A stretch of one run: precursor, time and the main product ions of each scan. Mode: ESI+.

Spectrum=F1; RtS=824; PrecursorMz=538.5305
idx;Product m/z;height
1;252.2727;1418
2;253.2783;734
3;264.2740;9999
4;265.2762;2917
5;282.2838;1605
6;283.2863;792
7;520.5168;695
//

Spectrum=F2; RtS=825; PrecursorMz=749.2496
idx;Product m/z;height
1;159.9700;578
2;163.1204;652
3;184.1031;578
4;184.8888;620
5;222.0801;610
6;224.0719;610
7;225.0423;652
8;226.0464;599
9;239.1076;589
10;281.0507;925
11;283.0280;578
12;285.8238;641
13;286.8901;662
14;291.2440;589
15;299.0663;1030
16;333.0066;736
17;333.1445;631
18;373.7533;620
19;387.2950;715
20;403.7575;726
21;416.0424;589
22;446.1134;684
23;452.7462;631
24;490.0685;641
25;511.0995;1188
26;606.5496;599
27;648.5211;694
28;749.2479;9999
//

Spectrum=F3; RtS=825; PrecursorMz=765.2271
idx;Product m/z;height
1;162.9808;1348
2;184.0749;1816
3;216.9001;1211
4;221.0830;1387
5;224.0663;1211
6;225.0611;1250
7;227.0457;1387
8;285.0145;1367
9;285.8238;1172
10;299.0682;2246
11;301.0844;1348
12;335.1393;1152
13;342.7805;1113
14;343.0295;1855
15;355.0798;2344
16;356.0813;2304
17;357.0796;1152
18;360.0371;1426
19;417.0499;1211
20;430.1411;1269
21;432.0999;2129
22;445.1441;1426
23;446.1470;1308
24;584.5131;1172
25;690.4593;1172
26;720.2270;1250
27;730.2963;1230
28;765.2262;9999
//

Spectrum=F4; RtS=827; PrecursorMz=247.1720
idx;Product m/z;height
1;107.0642;751
2;116.8569;1222
3;124.0890;9999
4;125.0766;1082
5;125.0982;925
6;137.0985;925
7;148.0919;4502
8;149.0968;855
9;165.1137;1186
10;176.1299;1047
11;178.0052;611
12;178.0716;977
13;186.9815;820
14;189.1158;558
15;191.9749;1012
16;203.1893;646
17;205.1206;820
18;206.1182;1082
19;206.1439;663
20;221.0566;855
21;245.1485;960
//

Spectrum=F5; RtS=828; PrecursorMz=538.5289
idx;Product m/z;height
1;162.9074;419
2;252.2740;2174
3;256.2665;726
4;264.2744;9999
5;265.2758;3462
6;266.2823;429
7;282.2841;3154
8;283.2879;467
9;497.2864;620
10;535.3372;589
//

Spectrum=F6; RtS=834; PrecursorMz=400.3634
idx;Product m/z;height
1;116.9724;1144
2;117.9603;1015
3;130.9653;1181
4;133.9829;996
5;140.9508;1162
6;147.0136;1033
7;159.9743;1088
8;169.0318;1181
9;175.0806;1107
10;175.1096;867
11;177.9911;1144
12;191.0057;1107
13;232.1741;922
14;245.0818;941
15;246.1161;959
16;247.1400;1070
17;265.2729;1015
18;267.1345;1162
19;317.9764;1107
20;325.1696;1088
21;331.9548;1236
22;333.9672;904
23;343.2292;1088
24;347.9915;1125
25;353.9694;1052
26;397.9771;886
27;398.3473;922
28;400.3618;9999
//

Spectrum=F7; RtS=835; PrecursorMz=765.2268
idx;Product m/z;height
1;157.1073;314
2;190.8122;286
3;223.0693;868
4;224.0777;282
5;225.0675;736
6;235.0988;264
7;283.0543;450
8;297.0916;355
9;298.0909;441
10;299.0780;900
11;300.0754;704
12;301.0623;355
13;302.0641;268
14;355.0790;527
15;356.0816;514
16;357.0813;473
17;359.0644;368
18;370.8053;332
19;375.0855;277
20;377.0823;291
21;431.1017;423
22;523.9322;305
23;634.1699;400
24;693.1649;314
25;727.7229;295
26;762.7701;282
27;763.5552;359
28;765.2296;9999
//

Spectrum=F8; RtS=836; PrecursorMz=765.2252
idx;Product m/z;height
1;121.0953;163
2;149.0504;179
3;223.0667;213
4;224.0697;452
5;285.0141;226
6;287.0177;265
7;298.0878;263
8;299.0687;210
9;300.0632;376
10;301.0643;371
11;303.1155;205
12;341.0232;176
13;344.0288;176
14;345.0139;234
15;356.0747;384
16;357.0762;742
17;359.0404;160
18;373.1036;226
19;418.9961;166
20;431.0971;234
21;447.1252;294
22;525.9015;179
23;635.1572;244
24;702.8137;179
25;732.8169;158
26;740.2128;158
27;760.6705;192
28;765.2271;9999
//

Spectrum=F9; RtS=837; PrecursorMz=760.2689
idx;Product m/z;height
1;149.0477;2054
2;184.0770;2663
3;207.0348;1926
4;223.0676;4431
5;224.0682;2488
6;225.0496;1814
7;281.0587;3947
8;282.0511;1894
9;283.0501;1124
10;297.0876;2023
11;298.0878;1332
12;299.0690;9999
13;300.0700;3322
14;301.0705;2007
15;308.6990;1139
16;341.0197;1155
17;355.0790;7768
18;356.0761;2680
19;357.0718;2472
20;360.0362;1894
21;361.0359;1139
22;371.1067;1846
23;372.1104;1942
24;373.1009;1428
25;375.0874;1412
26;429.0964;4509
27;430.0901;1220
28;445.1309;2793
//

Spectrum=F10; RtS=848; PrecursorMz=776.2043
idx;Product m/z;height
1;147.0627;1350
2;149.0385;1902
3;223.0564;2993
4;225.0341;1983
5;239.0876;1361
6;266.9894;1936
7;281.0439;2534
8;281.1021;1021
9;282.0394;1996
10;285.0009;2712
11;297.0704;2993
12;299.0505;4060
13;300.0521;1302
14;324.7903;939
15;341.0060;3838
16;355.0593;9999
17;356.0562;4707
18;357.0550;1162
19;359.0144;5761
20;360.0160;1948
21;361.0145;1267
22;371.0870;2817
23;372.0872;2182
24;373.0863;962
25;374.0805;1162
26;429.0724;2793
27;430.0664;1760
28;503.0898;998
//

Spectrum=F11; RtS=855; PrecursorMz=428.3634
idx;Product m/z;height
1;124.8414;442
2;148.1058;419
3;151.0717;705
4;158.9500;1662
5;158.9682;742
6;164.1014;610
7;176.9713;669
8;184.8740;586
9;202.0099;419
10;209.0252;586
11;229.1136;514
12;246.1752;562
13;252.0417;574
14;258.8720;694
15;259.1087;837
16;262.2376;478
17;286.1941;442
18;294.2020;981
19;295.2086;442
20;301.2016;502
21;325.0803;598
22;327.1694;502
23;372.3066;682
24;373.2123;490
25;412.3305;1077
26;413.3348;646
27;426.3716;526
28;428.3639;9999
//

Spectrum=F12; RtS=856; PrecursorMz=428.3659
idx;Product m/z;height
1;74.0132;1049
2;158.9512;558
3;186.8724;695
4;190.9567;558
5;199.0054;804
6;202.1215;872
7;209.1790;749
8;219.9864;531
9;226.0327;735
10;228.0124;886
11;233.0281;709
12;234.2160;640
13;235.0319;790
14;259.0689;545
15;269.1111;831
16;288.0992;504
17;293.2025;490
18;296.2224;681
19;299.1822;804
20;314.2226;490
21;319.2885;572
22;327.2105;790
23;344.1898;545
24;345.9311;504
25;412.3383;558
26;426.2777;1035
27;426.3500;613
28;428.3652;9999
//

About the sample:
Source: Homo sapiens
Instrument: maXis
Material: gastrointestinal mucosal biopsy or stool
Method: aqueous extract, maXis
Dataset: Human dataset
Tags: Human, Gastrointestinal tract
